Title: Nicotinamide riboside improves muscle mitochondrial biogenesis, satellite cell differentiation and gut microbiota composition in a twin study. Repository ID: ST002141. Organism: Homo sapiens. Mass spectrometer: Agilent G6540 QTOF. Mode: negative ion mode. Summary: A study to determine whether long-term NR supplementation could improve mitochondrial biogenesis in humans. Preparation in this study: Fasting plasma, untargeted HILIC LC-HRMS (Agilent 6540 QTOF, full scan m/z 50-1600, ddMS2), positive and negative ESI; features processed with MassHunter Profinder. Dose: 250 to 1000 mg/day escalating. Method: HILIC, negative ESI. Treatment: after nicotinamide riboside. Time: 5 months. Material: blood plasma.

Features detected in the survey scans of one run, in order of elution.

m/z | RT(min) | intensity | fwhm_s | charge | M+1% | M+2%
438.996 | 9.61 | 8.9e2 | 19 | - | - | -
520.995 | 9.61 | 8.3e2 | 10 | - | - | -
324.992 | 9.62 | 9.8e2 | 31 | - | - | -
560.999 | 9.62 | 9.2e2 | 9 | - | - | -
408.989 | 9.62 | 8.2e2 | 11 | - | - | -
346.993 | 9.63 | 9.5e2 | 3 | - | - | -
392.987 | 9.63 | 8.6e2 | 26 | - | - | -
396.989 | 9.63 | 8.3e2 | 10 | - | - | -
518.998 | 9.63 | 8.2e2 | 23 | - | - | -
384.992 | 9.64 | 8.4e2 | 10 | - | - | -
400.999 | 9.64 | 8.3e2 | 6 | - | - | -
417.000 | 9.65 | 9.2e2 | 7 | - | - | -
699.000 | 9.68 | 8.2e2 | 18 | - | - | -
398.990 | 9.69 | 8.8e2 | 11 | - | - | -
289.009 | 9.69 | 8.3e2 | 5 | - | - | -
418.995 | 9.70 | 1.0e3 | 21 | - | - | -
654.996 | 9.73 | 8.7e2 | 34 | - | - | -
286.995 | 9.74 | 8.2e2 | 8 | - | - | -
464.999 | 9.75 | 8.6e2 | 39 | - | - | -
446.999 | 9.75 | 8.2e2 | 7 | - | - | -
356.993 | 9.76 | 1.0e3 | 29 | - | - | -
384.998 | 9.76 | 8.7e2 | 17 | - | - | -
396.998 | 9.76 | 8.4e2 | 10 | - | - | -
374.994 | 9.77 | 9.6e2 | 6 | - | - | -
294.984 | 9.78 | 1.1e3 | 16 | - | - | -
500.998 | 9.78 | 9.5e2 | 7 | - | - | -
309.000 | 9.78 | 9.0e2 | 4 | - | - | -
516.997 | 9.78 | 8.7e2 | 73 | - | - | -
436.990 | 9.78 | 8.4e2 | 13 | - | - | -
119.036 | 9.79 | 1.1e3 | 5 | - | - | -
268.987 | 9.79 | 9.1e2 | 29 | - | - | -
374.991 | 9.80 | 1.2e3 | 62 | - | - | -
1033.989 | 9.80 | 1.0e3 | 12 | - | - | -
458.995 | 9.81 | 1.0e3 | 26 | - | - | -
390.997 | 9.82 | 1.1e3 | 12 | - | - | -
404.996 | 9.82 | 1.0e3 | 13 | - | - | -
504.999 | 9.82 | 8.5e2 | 17 | - | - | -
346.994 | 9.83 | 9.2e2 | 12 | - | - | -
572.998 | 9.83 | 8.4e2 | 28 | - | - | -
308.997 | 9.84 | 1.3e3 | 3 | - | - | -
284.999 | 9.85 | 8.3e2 | 6 | - | - | -
440.995 | 9.86 | 9.9e2 | 16 | - | - | -
392.995 | 9.86 | 9.2e2 | 7 | - | - | -
581.001 | 9.87 | 8.4e2 | 15 | - | - | -
633.002 | 9.90 | 8.2e2 | 4 | - | - | -
452.995 | 9.91 | 9.0e2 | 23 | - | - | -
292.987 | 9.92 | 8.3e2 | 24 | - | - | -
428.999 | 9.93 | 8.5e2 | 5 | - | - | -
548.999 | 9.95 | 8.5e2 | 53 | - | - | -
450.995 | 9.95 | 8.2e2 | 18 | - | - | -
296.996 | 9.95 | 8.2e2 | 6 | - | - | -
356.996 | 9.98 | 1.1e3 | 47 | - | - | -
562.995 | 9.98 | 1.0e3 | 12 | - | - | -
244.986 | 9.99 | 1.1e3 | 9 | - | - | -
498.999 | 9.99 | 8.6e2 | 8 | - | - | -
417.002 | 10.00 | 8.6e2 | 4 | - | - | -
180.974 | 10.00 | 8.5e2 | 12 | - | - | -
259.001 | 10.01 | 9.6e2 | 6 | - | - | -
440.999 | 10.01 | 8.8e2 | 10 | - | - | -
421.001 | 10.01 | 8.6e2 | 15 | - | - | -
717.006 | 10.01 | 8.2e2 | 12 | - | - | -
314.990 | 10.03 | 9.5e2 | 17 | - | - | -
473.002 | 10.03 | 8.3e2 | 7 | - | - | -
470.993 | 10.04 | 1.0e3 | 25 | - | - | -
518.997 | 10.05 | 9.4e2 | 11 | - | - | -
340.998 | 10.05 | 8.8e2 | 7 | - | - | -
322.994 | 10.05 | 8.2e2 | 15 | - | - | -
230.990 | 10.05 | 8.2e2 | 4 | - | - | -
390.997 | 10.06 | 1.1e3 | 15 | - | - | -
342.992 | 10.07 | 1.1e3 | 10 | - | - | -
344.990 | 10.07 | 8.7e2 | 7 | - | - | -
546.999 | 10.07 | 8.6e2 | 20 | - | - | -
581.002 | 10.08 | 8.9e2 | 13 | - | - | -
531.002 | 10.08 | 8.4e2 | 20 | - | - | -
522.997 | 10.09 | 1.0e3 | 14 | - | - | -
368.995 | 10.09 | 9.3e2 | 10 | - | - | -
669.005 | 10.09 | 9.1e2 | 12 | - | - | -
540.998 | 10.09 | 8.6e2 | 11 | - | - | -
490.996 | 10.10 | 1.1e3 | 12 | - | - | -
366.997 | 10.10 | 9.2e2 | 13 | - | - | -
398.995 | 10.11 | 8.4e2 | 6 | - | - | -
563.002 | 10.12 | 8.5e2 | 10 | - | - | -
400.995 | 10.12 | 8.4e2 | 3 | - | - | -
458.987 | 10.14 | 9.8e2 | 7 | - | - | -
466.994 | 10.14 | 8.5e2 | 10 | - | - | -
430.992 | 10.14 | 8.4e2 | 4 | - | - | -
324.993 | 10.15 | 1.0e3 | 39 | - | - | -
256.985 | 10.16 | 8.8e2 | 7 | - | - | -
352.990 | 10.16 | 8.2e2 | 11 | - | - | -
440.994 | 10.17 | 1.0e3 | 9 | - | - | -
178.957 | 10.17 | 8.2e2 | 11 | - | - | -
456.995 | 10.18 | 8.4e2 | 31 | - | - | -
508.990 | 10.19 | 8.4e2 | 21 | - | - | -
336.992 | 10.20 | 1.0e3 | 15 | - | - | -
350.993 | 10.20 | 9.3e2 | 48 | - | - | -
396.997 | 10.20 | 8.7e2 | 37 | - | - | -
230.988 | 10.20 | 8.4e2 | 5 | - | - | -
308.998 | 10.21 | 1.0e3 | 24 | - | - | -
454.998 | 10.21 | 9.5e2 | 9 | - | - | -
318.986 | 10.21 | 9.3e2 | 17 | - | - | -
